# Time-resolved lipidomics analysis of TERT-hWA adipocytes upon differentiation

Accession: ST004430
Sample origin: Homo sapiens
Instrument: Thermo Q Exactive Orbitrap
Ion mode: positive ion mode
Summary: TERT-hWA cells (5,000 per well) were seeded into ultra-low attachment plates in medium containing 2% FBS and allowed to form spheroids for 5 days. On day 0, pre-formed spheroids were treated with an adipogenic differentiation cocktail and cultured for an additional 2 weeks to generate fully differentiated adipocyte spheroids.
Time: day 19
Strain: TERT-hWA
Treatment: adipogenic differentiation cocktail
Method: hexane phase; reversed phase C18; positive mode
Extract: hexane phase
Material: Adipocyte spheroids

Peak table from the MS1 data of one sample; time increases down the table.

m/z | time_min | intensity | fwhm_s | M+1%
336.5679 | 31.41 | 6.3e4 | 26 | -
332.3314 | 31.41 | 5.4e4 | 116 | -
353.2668 | 31.41 | 3.8e4 | 27 | -
283.1519 | 31.45 | 1.0e5 | 597 | -
604.7905 | 31.45 | 5.9e4 | 198 | -
310.2004 | 31.45 | 5.2e4 | 26 | -
416.3740 | 31.45 | 5.0e4 | 29 | -
415.8778 | 31.45 | 4.8e4 | 11 | -
327.1784 | 31.50 | 6.3e4 | 138 | -
468.8727 | 31.50 | 6.0e4 | 135 | -
592.8213 | 31.50 | 5.6e4 | 53 | -
385.1842 | 31.50 | 4.6e4 | 85 | -
272.2224 | 31.50 | 4.5e4 | 13 | -
313.3661 | 31.54 | 1.7e5 | 804 | -
251.1627 | 31.54 | 1.0e5 | 619 | -
337.2353 | 31.54 | 9.2e4 | 645 | -
394.3015 | 31.54 | 8.5e4 | 316 | -
335.2560 | 31.54 | 6.1e4 | 542 | -
323.1470 | 31.54 | 5.4e4 | 64 | -
367.1731 | 31.54 | 4.2e4 | 16 | -
283.1156 | 31.59 | 6.0e4 | 467 | -
541.4509 | 31.59 | 6.0e4 | 319 | -
305.1723 | 31.59 | 5.9e4 | 90 | -
309.1313 | 31.59 | 5.3e4 | 138 | -
336.2021 | 31.59 | 5.0e4 | 58 | -
298.2458 | 31.59 | 5.0e4 | 82 | -
556.9440 | 31.59 | 4.8e4 | 58 | -
361.8563 | 31.59 | 4.7e4 | 56 | -
267.1206 | 31.63 | 1.0e5 | 616 | -
306.9434 | 31.63 | 9.9e4 | 392 | -
429.2616 | 31.63 | 7.2e4 | 624 | -
278.2693 | 31.63 | 5.9e4 | 248 | -
631.8094 | 31.63 | 5.4e4 | 77 | -
672.7782 | 31.63 | 4.8e4 | 37 | -
295.9427 | 31.63 | 4.2e4 | 24 | -
395.3565 | 31.67 | 1.3e5 | 1022 | -
439.8724 | 31.67 | 6.6e4 | 183 | -
369.2976 | 31.67 | 4.7e4 | 32 | -
389.3463 | 31.72 | 4.9e4 | 24 | -
344.8661 | 31.76 | 1.4e5 | 661 | -
301.9006 | 31.76 | 1.2e5 | 656 | -
362.7592 | 31.76 | 5.7e4 | 58 | -
297.2791 | 31.76 | 5.2e4 | 93 | -
560.4236 | 31.76 | 5.0e4 | 48 | -
701.2556 | 31.76 | 4.6e4 | 32 | -
398.8879 | 31.81 | 1.7e5 | 470 | -
269.2478 | 31.81 | 1.6e5 | 737 | -
466.8755 | 31.81 | 1.5e5 | 475 | -
481.2848 | 31.81 | 1.1e5 | 654 | -
400.2335 | 31.81 | 7.5e4 | 656 | -
289.1777 | 31.81 | 5.8e4 | 235 | -
674.7751 | 31.81 | 5.7e4 | 24 | -
385.7756 | 31.81 | 5.5e4 | 50 | -
305.2451 | 31.81 | 5.4e4 | 40 | -
311.2200 | 31.81 | 4.7e4 | 82 | -
478.9273 | 31.85 | 6.5e4 | 143 | -
538.8003 | 31.85 | 6.5e4 | 235 | -
309.1677 | 31.85 | 5.1e4 | 66 | -
406.7858 | 31.85 | 4.5e4 | 56 | -
313.1621 | 31.89 | 9.3e4 | 661 | -
284.2667 | 31.89 | 8.2e4 | 1129 | -
588.5529 | 31.89 | 7.1e4 | 248 | -
286.2016 | 31.89 | 5.6e4 | 80 | -
321.2054 | 31.89 | 5.5e4 | 42 | -
311.1841 | 31.89 | 5.5e4 | 154 | -
300.2168 | 31.89 | 4.4e4 | 26 | -
520.4377 | 31.89 | 4.3e4 | 16 | -
429.3195 | 31.89 | 4.2e4 | 58 | -
748.8545 | 31.89 | 4.1e4 | 13 | -
412.8536 | 31.94 | 1.9e5 | 243 | -
267.2320 | 31.94 | 6.4e4 | 584 | -
352.2339 | 31.94 | 5.1e4 | 295 | -
478.8444 | 31.98 | 2.2e5 | 235 | -
480.8413 | 31.98 | 1.4e5 | 240 | -
335.1748 | 31.98 | 1.1e5 | 253 | -
332.9993 | 31.98 | 8.2e4 | 648 | -
317.1360 | 31.98 | 5.6e4 | 50 | -
497.8312 | 31.98 | 5.3e4 | 24 | -
369.1889 | 31.98 | 5.1e4 | 127 | -
773.2751 | 31.98 | 4.4e4 | 16 | -
269.1363 | 32.03 | 1.3e5 | 648 | -
534.8633 | 32.03 | 1.2e5 | 269 | -
276.8787 | 32.03 | 9.0e4 | 659 | -
295.1155 | 32.03 | 5.8e4 | 35 | -
381.3412 | 32.03 | 5.7e4 | 553 | -
316.2120 | 32.03 | 4.8e4 | 48 | -
274.8816 | 32.07 | 1.3e5 | 661 | -
684.8041 | 32.07 | 6.9e4 | 177 | -
504.3482 | 32.07 | 6.3e4 | 32 | -
371.8849 | 32.07 | 6.0e4 | 193 | -
432.2811 | 32.07 | 5.0e4 | 56 | -
553.1984 | 32.07 | 4.7e4 | 37 | -
293.1732 | 32.12 | 9.4e4 | 677 | -
616.8162 | 32.12 | 8.8e4 | 159 | -
752.7915 | 32.12 | 6.3e4 | 58 | -
437.3463 | 32.12 | 6.0e4 | 29 | -
507.8602 | 32.12 | 5.1e4 | 56 | -
415.3167 | 32.12 | 4.9e4 | 53 | -
326.3419 | 32.12 | 4.5e4 | 24 | -
685.4365 | 32.16 | 2.1e5 | 643 | -
